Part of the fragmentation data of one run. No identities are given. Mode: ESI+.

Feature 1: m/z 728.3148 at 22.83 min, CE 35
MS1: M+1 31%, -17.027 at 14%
strong (>30%): 364.9857 387.9665 414.3792 464.0945 560.0517 596.2313 709.8200 710.7137
medium (5-30%): 697.9716

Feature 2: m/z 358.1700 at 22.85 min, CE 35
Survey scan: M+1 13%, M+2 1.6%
strong (>30%): 294.8649 340.8113
medium (5-30%): 114.9850 208.7897 258.1887 258.8068
weak (<5%): 151.0330 339.8102

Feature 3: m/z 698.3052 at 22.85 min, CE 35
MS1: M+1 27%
strong (>30%): 447.9655 528.1235 564.3680 689.9003
medium (5-30%): 282.0644 522.6381 536.2589 584.5886

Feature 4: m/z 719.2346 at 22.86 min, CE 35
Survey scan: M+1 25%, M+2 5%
strong (>30%): 379.2162 396.2650 408.9432 421.4623 490.1300 493.1004 509.2977 511.5540 585.5602 701.3287
medium (5-30%): 395.4363 455.5109 551.8750 628.7021

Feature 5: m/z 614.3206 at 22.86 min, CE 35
strong (>30%): 355.1736 484.0659 485.2800 596.4370
medium (5-30%): 249.0235 356.3216 387.3212 409.4844 480.4268 482.2174 482.9715 496.3116 518.4985 540.2177 567.5397 570.6859 595.4188
weak (<5%): 499.1349

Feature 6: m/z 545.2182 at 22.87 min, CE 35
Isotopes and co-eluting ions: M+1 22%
strong (>30%): 375.2992 397.0239
medium (5-30%): 232.8489 277.2194 299.3233 315.1961 319.0983 325.1661 337.1927 353.2272 365.2022 367.2339 377.9427 381.7647 395.1459 411.1169 413.7947 427.3428 473.3633 483.0251 499.1219 509.0331 526.4726 527.3759 528.7858 529.5195
weak (<5%): 285.1378 440.2520

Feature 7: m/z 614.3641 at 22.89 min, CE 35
strong (>30%): 354.9326 485.2961
medium (5-30%): 195.0500 212.0486 269.1264 279.7292 284.2448 292.0564 325.1515 356.0947 360.9991 380.7038 395.0068 407.9592 427.3171 432.1629 452.4131 466.2560 477.7062 482.1489 484.0185 520.9854 528.5123 549.0520 568.7520 585.6530 595.4023 596.3491

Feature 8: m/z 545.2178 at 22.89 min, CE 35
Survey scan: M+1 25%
strong (>30%): 337.1259 375.2361 394.8923 397.1385 411.0136 509.3151 527.2322
medium (5-30%): 205.0874 231.0764 288.9439 298.1548 322.9822 340.7740 352.0929 358.1859 365.2156 383.0617 412.9566 427.2797 457.1432 460.4590 463.2247 479.0116 491.3157 499.4428 517.2137 528.3923 536.0212

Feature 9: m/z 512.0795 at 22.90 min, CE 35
strong (>30%): 395.0635
medium (5-30%): 379.1676

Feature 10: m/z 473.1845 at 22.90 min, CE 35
strong (>30%): 368.7075
medium (5-30%): 258.7082 264.1181 265.0232 295.0245 325.1818 369.7580 395.4042 427.1939
weak (<5%): 174.1364 340.7343 381.3489 397.1974 406.2635

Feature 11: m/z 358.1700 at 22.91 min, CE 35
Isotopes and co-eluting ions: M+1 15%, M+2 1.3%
strong (>30%): 151.0326 259.0693 295.2734 296.1102 341.6917
medium (5-30%): 115.0584 152.1039 208.8329 210.7800 258.3121 259.9678 277.1516 312.9276
weak (<5%): 150.0772 197.0278 209.8717 241.8406 287.2100 292.7856 313.8589 338.8903

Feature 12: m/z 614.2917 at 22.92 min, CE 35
strong (>30%): 274.3374 355.3518 356.1059 444.1862 485.0485 500.5241 596.0775
medium (5-30%): 259.1754 351.2307 382.0280 404.3333 405.6829 406.3542 409.3309 435.1360 451.2375 482.3549 494.3806 498.7676 523.5141 525.7774 569.7379 570.6011
weak (<5%): 245.2429 467.3506

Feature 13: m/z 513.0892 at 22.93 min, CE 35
strong (>30%): 395.1908
weak (<5%): 379.2162

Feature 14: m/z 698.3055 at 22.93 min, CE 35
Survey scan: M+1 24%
strong (>30%): 530.1512
medium (5-30%): 360.2515 535.1349
weak (<5%): 538.1424 600.0877

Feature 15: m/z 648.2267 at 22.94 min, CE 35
strong (>30%): 308.1826 335.1030 395.1737 439.1528 458.2789 477.9303 572.1006 612.6172 613.4536 629.1736 630.5747
medium (5-30%): 351.9915 365.0839

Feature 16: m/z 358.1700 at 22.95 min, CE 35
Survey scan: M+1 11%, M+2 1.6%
strong (>30%): 294.9333 295.9887 341.8217
medium (5-30%): 151.0845 208.8346 209.8782 258.9986 259.8809 313.0236 339.8312 341.1941
weak (<5%): 196.8975 258.1557

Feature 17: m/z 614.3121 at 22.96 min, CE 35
strong (>30%): 423.1281 444.2434 485.2907
medium (5-30%): 211.1089 293.1613 350.9788 355.0295 356.1653 397.2039 465.4426 482.4748 484.2205 499.8565 539.3133 552.2416 567.5230 569.2846 570.5783 586.1635 596.3851 605.3724
weak (<5%): 309.0847 346.3879 498.1298 568.2971

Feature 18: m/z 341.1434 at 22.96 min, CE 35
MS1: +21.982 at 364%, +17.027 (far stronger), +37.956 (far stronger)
strong (>30%): 209.1637 294.9749 312.0210 323.0437
medium (5-30%): 129.1195 162.8918 179.0918 235.2329 237.1453 263.3065 275.2113 278.8061 283.1487 284.9270 292.8879 296.2301 297.0469 298.3143 300.0075 313.1158 323.9787 331.6614 332.8183 335.0058
weak (<5%): 267.2451 281.9750 326.2814 329.0376

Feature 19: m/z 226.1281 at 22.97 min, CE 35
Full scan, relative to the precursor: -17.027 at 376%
strong (>30%): 208.1693 208.8695
medium (5-30%): 162.8578 180.0685
weak (<5%): 197.9628

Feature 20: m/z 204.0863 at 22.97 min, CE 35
strong (>30%): 125.9241 144.0512 163.0387 168.0334 186.0603
medium (5-30%): 96.9046 107.9881 114.0712 126.9834 137.9610 145.0301 155.9129 158.0546 162.0045 176.0813 180.9615
weak (<5%): 71.9801 83.9447 95.9656 187.0789

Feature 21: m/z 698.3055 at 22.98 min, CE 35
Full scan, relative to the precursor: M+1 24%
strong (>30%): 529.2679
medium (5-30%): 377.2753 411.4043 491.0730 519.2357 584.3450 607.0727 680.3643

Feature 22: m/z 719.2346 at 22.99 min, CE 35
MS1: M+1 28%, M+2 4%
strong (>30%): 316.3323 362.9402 396.1534 405.4338 638.2854 666.0777 702.5599
medium (5-30%): 379.3386 538.4073 558.4469

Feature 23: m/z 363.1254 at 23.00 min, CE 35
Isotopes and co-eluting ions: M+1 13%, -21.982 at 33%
strong (>30%): 231.1316 273.0938 296.1837 317.0396 345.1775
medium (5-30%): 163.0196 183.1192 201.0753 229.0572 249.0455 258.0876 258.9209 261.2015 262.9962 275.1738 276.0228 278.3309 301.1777 315.2991 318.1116 326.8227 331.1356 333.1601 339.2333 340.3257 344.1630 353.7887 357.8576

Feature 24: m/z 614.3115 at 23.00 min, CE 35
strong (>30%): 355.2072 356.3118 485.2563 546.4435 595.8455 596.4965 599.7305
medium (5-30%): 335.9385 393.7798 410.1038 426.3788 464.5054 482.0681 539.0708 552.3966 583.3879
weak (<5%): 467.7491

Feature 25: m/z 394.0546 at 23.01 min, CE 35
strong (>30%): 364.0351
medium (5-30%): 347.9866

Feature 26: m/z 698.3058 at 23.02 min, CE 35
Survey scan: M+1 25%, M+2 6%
strong (>30%): 528.9072 551.4142 565.1780 617.3237
medium (5-30%): 224.1773 379.0782 508.9070 550.0223 561.4169 581.0666 596.9504 680.2928

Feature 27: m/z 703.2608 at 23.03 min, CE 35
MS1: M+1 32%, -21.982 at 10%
strong (>30%): 361.2365 362.9958 390.9779 415.1439 490.4060 494.1561 673.1970 685.6022
medium (5-30%): 227.1826 395.2280 430.9409 435.2931 511.8679 537.5015 550.6320 553.2635 556.3652 557.0338 558.4387 572.7471 603.5851 641.4394 684.6091
weak (<5%): 230.2810 443.0562

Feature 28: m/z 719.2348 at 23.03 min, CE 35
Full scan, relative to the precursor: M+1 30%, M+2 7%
strong (>30%): 246.1072 379.1730 543.3497 589.0999 702.1413
medium (5-30%): 380.1978 639.9362

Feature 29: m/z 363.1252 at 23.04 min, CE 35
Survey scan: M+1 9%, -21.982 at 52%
strong (>30%): 231.1566 273.2072 275.0402 333.1685 344.0269 345.1023
medium (5-30%): 199.1417 214.9957 229.0505 237.1242 245.2219 254.2447 256.0951 259.1599 262.9829 273.9633 280.1352 290.1208 296.1841 298.3589 299.1117 307.2054 315.1479 317.1542 318.0054 319.2377 320.7919 356.9588

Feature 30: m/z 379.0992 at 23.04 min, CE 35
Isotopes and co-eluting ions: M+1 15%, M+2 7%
strong (>30%): 231.9944 333.9593
medium (5-30%): 232.9833 247.0798 251.1449 260.9794 273.9893 279.9445 315.8650 335.9827 360.9568 362.1822
weak (<5%): 193.0369 218.1546 248.1582 290.0067 303.7523 350.3017 351.1508 364.3874

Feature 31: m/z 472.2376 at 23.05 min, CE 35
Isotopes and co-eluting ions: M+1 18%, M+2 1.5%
strong (>30%): 264.1258 368.0956
medium (5-30%): 174.1674 209.1724 240.9196 258.9441 294.2791 295.0616 302.1421 324.1009 339.8041 395.0144 425.1902 426.1513 436.2866 454.3402
weak (<5%): 323.0747 406.0835 407.9940 453.2072

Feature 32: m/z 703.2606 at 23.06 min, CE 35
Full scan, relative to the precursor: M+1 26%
strong (>30%): 361.3561 363.3060 365.1091 455.5016 491.3172 498.2520 523.0237 532.6870 571.2556 585.1126 680.6005
medium (5-30%): 395.3556 400.1663 443.1462 631.2867 685.4731

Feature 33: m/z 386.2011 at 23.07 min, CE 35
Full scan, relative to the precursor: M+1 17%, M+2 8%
strong (>30%): 162.8935 208.8318 324.9131
medium (5-30%): 145.0144 208.2249 369.8255
weak (<5%): 126.8620 369.0634

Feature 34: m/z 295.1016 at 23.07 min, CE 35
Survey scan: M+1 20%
strong (>30%): 97.0359 114.9516 132.8706 144.8861 190.1017 205.0521 228.1762 241.0083 258.9109 271.2397 277.0879
medium (5-30%): 85.0187 127.0690 169.0375 175.0132 198.9409 222.8778 249.2479 262.1286 267.2211 272.1003
weak (<5%): 161.1374 179.1139 192.9177 214.1389 216.9547 246.2664 251.2499

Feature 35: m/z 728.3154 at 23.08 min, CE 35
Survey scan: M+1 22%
strong (>30%): 596.5549 662.5464
medium (5-30%): 320.7531 388.1339 464.5459 503.9116 512.3620 521.4652 530.6470 551.3682 565.8392 627.4783
weak (<5%): 446.0516 520.1285

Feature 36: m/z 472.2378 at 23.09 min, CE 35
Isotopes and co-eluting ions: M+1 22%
strong (>30%): 264.1279 368.0275
medium (5-30%): 174.0345 258.9086 294.9419 302.1876 339.9529 395.1233 425.2650 426.2736 454.4431
weak (<5%): 208.9140 277.1512 324.2355 360.1930

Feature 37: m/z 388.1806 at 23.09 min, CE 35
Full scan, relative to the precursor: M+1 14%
strong (>30%): 208.7718 325.0694 370.7673
medium (5-30%): 144.9140 162.8203
weak (<5%): 126.9947 203.1092 369.1539

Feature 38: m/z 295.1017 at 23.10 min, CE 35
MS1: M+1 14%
strong (>30%): 96.9026 115.0599 132.9563 144.9824 205.0760 228.0983 229.0669 240.9519 249.0598 259.0555 271.2503 277.1117
medium (5-30%): 85.0604 127.0316 162.9884 169.0149 175.0435 184.1201 190.0688 214.2694 219.9058 223.0387 239.1362 248.0399 250.2118 251.2306 272.2287 286.0464

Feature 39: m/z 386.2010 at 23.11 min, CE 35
strong (>30%): 133.9897 136.0899 137.0280 250.1590 251.0923 258.7940 294.8334 368.0927
medium (5-30%): 115.0776 131.9705 133.0512 178.8480 188.8848 206.9018 224.1755 237.2517 247.1457 254.0627 310.8402 314.2997 319.7864 322.1483 339.8868 345.1736 350.3241 351.0396 365.8978 369.0027

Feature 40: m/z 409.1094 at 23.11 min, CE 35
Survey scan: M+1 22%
strong (>30%): 334.0837 363.2418 391.1007
medium (5-30%): 130.1224 132.0541 210.9146 211.9865 229.0985 231.0316 247.1028 260.9875 275.0065 277.9422 280.1600 281.3134 289.0609 290.9903 304.7599 307.0312 342.8558 345.9096 347.1729 349.1509 357.9173 389.9571 392.2977 397.0936 401.1037

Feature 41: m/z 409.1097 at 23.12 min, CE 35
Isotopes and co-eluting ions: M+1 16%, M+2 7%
strong (>30%): 211.0188 333.9915 363.1855 390.9572
medium (5-30%): 116.0268 132.0351 156.8538 230.9856 245.0533 247.1912 261.0308 264.9105 268.8041 277.0043 279.9023 290.9109 304.2296 305.0363 306.9831 318.3744 337.2904 342.7843 344.8903 347.2667 379.0025
weak (<5%): 319.0828 327.3782 349.2039

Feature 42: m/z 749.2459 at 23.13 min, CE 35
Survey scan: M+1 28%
strong (>30%): 425.2424 563.2912 579.0512 617.2499
medium (5-30%): 291.0131 731.2164

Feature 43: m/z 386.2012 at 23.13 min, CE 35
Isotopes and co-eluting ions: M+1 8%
strong (>30%): 133.9770 135.9944 236.9251 251.0458 258.8460 294.8826 366.1252 368.1748
medium (5-30%): 114.9549 132.0363 135.0533 144.8740 152.0852 162.9772 189.0772 212.2333 219.0000 224.2347 241.1875 254.0116 314.3011 315.3234 319.2940 324.2651 341.0109 342.2419 350.1555 368.9694

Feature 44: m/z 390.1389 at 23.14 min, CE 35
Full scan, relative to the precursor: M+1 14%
strong (>30%): 372.1737
medium (5-30%): 210.0080 228.0477
weak (<5%): 192.0756 328.2525

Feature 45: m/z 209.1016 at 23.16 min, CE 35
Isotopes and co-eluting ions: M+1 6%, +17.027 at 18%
strong (>30%): 162.9266
medium (5-30%): 144.8948 177.0467 181.1281 190.9571 193.0121
weak (<5%): 166.9881 168.0146

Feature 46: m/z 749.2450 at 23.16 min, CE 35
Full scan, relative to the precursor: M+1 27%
strong (>30%): 505.3065 731.2646
medium (5-30%): 365.1977 570.2507 617.6545

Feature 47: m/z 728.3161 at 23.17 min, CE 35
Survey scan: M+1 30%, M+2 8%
strong (>30%): 386.9218 435.2042 463.2788 597.4804 631.2177 662.5648
medium (5-30%): 711.5367

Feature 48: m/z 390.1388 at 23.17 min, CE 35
strong (>30%): 372.2263
medium (5-30%): 210.0619 228.1266
weak (<5%): 192.0360 328.2573

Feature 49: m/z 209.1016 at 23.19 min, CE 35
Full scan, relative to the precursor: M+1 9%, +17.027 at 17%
strong (>30%): 163.0297 191.0287
medium (5-30%): 145.0440 167.9000 181.0435
weak (<5%): 153.1068 167.0152 177.0855 192.0688 192.9832

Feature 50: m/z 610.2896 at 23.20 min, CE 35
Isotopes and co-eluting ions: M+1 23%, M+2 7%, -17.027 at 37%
strong (>30%): 276.0294 355.1653 520.0851 539.1534 563.7208 601.9036
medium (5-30%): 179.1661 310.0840 399.9813 418.2714 423.1892 447.0662 510.0023 574.5554

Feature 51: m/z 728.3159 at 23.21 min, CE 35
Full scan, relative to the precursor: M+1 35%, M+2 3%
strong (>30%): 463.0840 577.2252 624.3411 639.2354 662.4870 685.7021
medium (5-30%): 308.1696 464.0333 546.7592 597.2595

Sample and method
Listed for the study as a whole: Petroselinum crispum, blank sample
Instrument: LTQ-FT (Thermo Fisher Scientific)
Sample: organism: Petroselinum crispum; tissue: shoot; treatment: cultivation shelf grown; cultivar: Paramount
Project: LC-MS analysis of parsley
Repository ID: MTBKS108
